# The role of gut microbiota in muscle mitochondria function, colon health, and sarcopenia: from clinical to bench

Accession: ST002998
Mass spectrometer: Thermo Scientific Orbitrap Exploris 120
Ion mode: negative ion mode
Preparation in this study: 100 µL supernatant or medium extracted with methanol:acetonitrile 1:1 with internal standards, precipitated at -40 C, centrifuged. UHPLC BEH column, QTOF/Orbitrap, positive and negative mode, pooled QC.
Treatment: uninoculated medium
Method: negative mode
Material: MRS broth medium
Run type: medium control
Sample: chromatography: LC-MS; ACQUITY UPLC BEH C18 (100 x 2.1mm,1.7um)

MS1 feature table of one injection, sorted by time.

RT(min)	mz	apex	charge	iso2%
4.59	872.4	1.1e5	-	-
4.59	605.3	7.9e4	-	-
4.61	901.9	4.9e5	-	-
4.61	204.0	3.7e5	-	-
4.61	747.8	3.7e5	-	-
4.61	467.0	3.3e5	-	-
4.61	498.1	1.9e5	-	-
4.61	835.4	1.8e5	-	-
4.61	598.3	1.7e5	-	-
4.61	829.4	1.7e5	-	-
4.61	708.8	1.2e5	-	-
4.61	317.1	1.1e5	-	-
4.61	737.3	1.1e5	-	-
4.62	421.1	6.0e5	-	-
4.62	466.5	3.2e5	1	-
4.62	666.3	2.2e5	-	-
4.62	457.7	2.1e5	-	-
4.62	834.4	2.0e5	-	-
4.62	699.3	1.6e5	-	-
4.62	775.3	1.5e5	-	-
4.62	1107.0	1.4e5	-	-
4.62	168.0	1.1e5	-	-
4.62	598.8	1.1e5	-	-
4.62	245.1	8.6e4	-	-
4.63	838.9	1.0e6	1	-
4.63	909.4	7.5e5	1	-
4.63	611.2	2.0e5	-	-
4.63	488.2	1.8e5	-	-
4.63	264.1	1.5e5	-	-
4.63	702.3	1.4e5	-	-
4.63	941.4	1.3e5	-	-
4.63	803.3	1.2e5	-	-
4.63	834.9	1.2e5	-	-
4.63	705.3	8.9e4	-	-
4.63	938.4	8.3e4	-	-
4.64	839.4	7.6e5	1	-
4.64	909.9	6.3e5	-	-
4.64	534.7	6.2e5	-	-
4.64	748.3	5.0e5	1	-
4.64	716.8	3.7e5	-	-
4.64	717.3	2.8e5	-	-
4.64	748.8	2.2e5	-	-
4.64	535.2	1.9e5	-	-
4.64	944.4	1.4e5	-	-
4.64	771.3	1.4e5	-	-
4.64	664.8	1.0e5	-	-
4.64	690.7	9.1e4	-	-
4.64	863.8	7.4e4	-	-
4.64	763.8	7.0e4	-	-
4.64	544.2	5.9e4	-	-
4.65	655.3	3.2e5	-	-
4.65	486.5	3.2e5	-	-
4.65	128.0	2.9e5	-	-
4.65	681.8	2.7e5	-	-
4.65	1025.0	1.5e5	-	-
4.65	1017.9	1.3e5	-	-
4.65	472.7	1.0e5	-	-
4.65	720.3	9.2e4	-	-
4.65	99.0	9.1e4	-	-
4.65	664.3	7.0e4	-	-
4.65	1043.5	6.8e4	-	-
4.65	773.8	5.8e4	-	-
4.65	651.2	5.0e4	-	-
4.66	486.1	2.7e5	-	-
4.66	506.2	2.6e5	-	-
4.66	1017.4	2.3e5	-	-
4.66	877.4	2.2e5	-	-
4.66	876.9	1.8e5	-	-
4.66	506.7	1.4e5	-	-
4.66	814.8	1.3e5	-	-
4.66	1025.5	1.2e5	-	-
4.66	516.7	1.2e5	-	-
4.66	754.8	1.0e5	-	-
4.66	392.1	8.8e4	-	-
4.66	466.7	8.4e4	-	-
4.66	239.1	6.5e4	-	-
4.66	614.3	6.1e4	-	-
4.66	903.4	6.1e4	-	-
4.67	801.7	3.5e5	-	-
4.67	351.6	2.3e5	-	-
4.67	802.3	2.2e5	-	-
4.67	731.9	1.9e5	-	-
4.67	1098.4	1.7e5	-	-
4.67	1106.5	1.7e5	1	-
4.67	963.5	1.7e5	-	-
4.67	949.4	1.5e5	-	-
4.67	815.3	1.3e5	-	-
4.67	797.8	1.3e5	-	-
4.67	767.3	1.2e5	-	-
4.67	678.3	1.1e5	-	-
4.67	869.3	1.1e5	-	-
4.67	690.3	9.5e4	-	-
4.67	543.7	9.0e4	-	-
4.67	846.3	8.3e4	-	-
4.67	698.9	8.1e4	-	-
4.67	1044.0	8.0e4	-	-
4.67	974.5	7.0e4	-	-
4.67	686.5	6.4e4	-	-
4.68	1052.0	4.2e5	-	-
4.68	919.9	3.5e5	-	-
